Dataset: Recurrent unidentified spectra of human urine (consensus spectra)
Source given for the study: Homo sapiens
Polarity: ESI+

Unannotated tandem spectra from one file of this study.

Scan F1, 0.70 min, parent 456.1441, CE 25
117.085:100
280.112:22
456.144:7

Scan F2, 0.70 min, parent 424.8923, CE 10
288.919:100
242.925:23
356.906:10
289.920:5
106.950:4

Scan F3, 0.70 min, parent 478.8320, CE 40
122.924:100
90.976:7
106.950:5

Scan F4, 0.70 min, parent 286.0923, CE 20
110.060:100

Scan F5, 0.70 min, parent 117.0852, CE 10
117.085:100
89.090:1

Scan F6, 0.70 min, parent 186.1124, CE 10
186.112:100
168.102:3

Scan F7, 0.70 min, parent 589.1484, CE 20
274.092:100
298.053:52
364.063:50
238.071:38
256.082:30
505.106:16
226.071:15
535.117:9
208.061:8
289.031:8
130.050:7
243.044:5

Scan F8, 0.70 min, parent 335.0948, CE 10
335.095:100
123.055:2

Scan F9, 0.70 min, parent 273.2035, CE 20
130.109:100
144.102:40

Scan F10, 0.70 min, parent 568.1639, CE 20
568.163:100
229.118:3
242.016:1

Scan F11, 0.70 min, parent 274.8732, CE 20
122.924:100
90.976:15

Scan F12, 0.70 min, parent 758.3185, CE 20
229.118:100

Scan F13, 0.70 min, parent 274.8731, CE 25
122.924:100
90.976:24

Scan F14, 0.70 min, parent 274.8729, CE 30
122.924:100
90.976:31

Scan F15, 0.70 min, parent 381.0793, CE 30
219.047:100
381.078:15
205.068:9
85.028:6
126.054:5
110.071:5
114.065:4
156.076:4
248.103:4
203.052:4
185.042:4

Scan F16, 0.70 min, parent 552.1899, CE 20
552.190:100
364.063:18
406.132:7
238.070:7
289.031:6
243.043:5
298.052:5
208.060:4
245.058:3
211.071:3
262.103:3
136.038:2
292.113:2
194.047:2
505.106:2
274.103:2
340.063:1
256.080:1
177.998:1
194.081:1
213.086:1
300.050:1
355.970:1
164.070:1
535.116:1

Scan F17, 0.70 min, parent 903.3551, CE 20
229.118:100
204.087:6
222.097:5

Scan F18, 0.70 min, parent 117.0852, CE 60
58.065:100
59.069:92
71.068:7

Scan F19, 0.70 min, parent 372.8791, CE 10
304.893:100
236.904:33
122.923:20
288.918:8
106.950:5

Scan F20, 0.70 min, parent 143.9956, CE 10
84.960:100
102.970:10

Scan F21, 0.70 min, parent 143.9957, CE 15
84.960:100
102.970:10

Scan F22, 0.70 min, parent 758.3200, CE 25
229.119:100
70.065:6
132.066:4

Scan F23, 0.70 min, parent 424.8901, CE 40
90.976:100
106.950:22
220.933:9

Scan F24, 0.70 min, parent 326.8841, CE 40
122.924:100
106.950:16
191.075:6

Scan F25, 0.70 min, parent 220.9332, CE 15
90.976:100

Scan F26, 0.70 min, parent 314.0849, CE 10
314.084:100
296.074:3
226.069:1
138.091:1

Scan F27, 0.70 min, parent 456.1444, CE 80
117.085:100
75.063:5
99.043:5

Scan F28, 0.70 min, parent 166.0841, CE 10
166.084:100
138.103:6
70.065:6

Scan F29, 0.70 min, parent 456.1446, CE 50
117.085:100

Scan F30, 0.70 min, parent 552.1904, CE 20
552.190:100
406.132:6

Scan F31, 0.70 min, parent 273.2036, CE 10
130.109:100
144.102:57
273.203:28

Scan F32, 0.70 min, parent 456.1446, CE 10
456.144:100
280.112:26
117.085:8
114.066:2

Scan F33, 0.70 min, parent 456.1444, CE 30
117.085:100
280.112:7

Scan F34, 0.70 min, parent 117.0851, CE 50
58.065:100
59.069:93
117.085:17
75.063:13
60.076:12
71.068:11

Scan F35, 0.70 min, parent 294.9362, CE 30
90.976:100
158.963:18

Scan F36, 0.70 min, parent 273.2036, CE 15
130.109:100
144.102:45

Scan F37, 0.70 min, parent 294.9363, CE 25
90.976:100
158.963:42

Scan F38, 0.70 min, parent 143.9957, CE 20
84.960:100
102.970:11

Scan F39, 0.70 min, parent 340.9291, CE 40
90.976:100

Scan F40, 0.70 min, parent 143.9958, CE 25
84.960:100
102.970:11

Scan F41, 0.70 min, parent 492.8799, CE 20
288.919:100
242.925:17
106.950:14
174.937:9
220.932:8
226.951:6
272.944:5
90.976:5

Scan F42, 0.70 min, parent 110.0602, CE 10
110.060:100
82.065:1

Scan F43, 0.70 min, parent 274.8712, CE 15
122.924:100
90.976:25
207.049:5
190.910:4

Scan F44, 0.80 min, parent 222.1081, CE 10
178.082:100
222.108:35

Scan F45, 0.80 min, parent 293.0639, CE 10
293.064:100
192.992:2
220.986:2
275.096:2
202.976:1
257.066:1
275.078:1
233.008:1
240.041:1
147.113:1
275.035:1
160.080:1
168.020:1
275.109:1
215.023:1
134.045:1
211.062:1
120.011:1
275.161:1
275.126:1

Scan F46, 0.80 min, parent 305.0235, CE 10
305.024:100
287.160:5
281.996:4
171.077:4
184.004:3
152.032:3
263.985:2

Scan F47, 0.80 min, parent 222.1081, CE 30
178.082:100
222.108:14

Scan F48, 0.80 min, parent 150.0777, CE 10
150.078:100

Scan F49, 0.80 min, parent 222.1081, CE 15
178.082:100
222.108:36

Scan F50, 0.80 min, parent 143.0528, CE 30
83.021:100
84.081:5
97.076:4

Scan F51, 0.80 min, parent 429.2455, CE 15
429.245:100
281.995:1
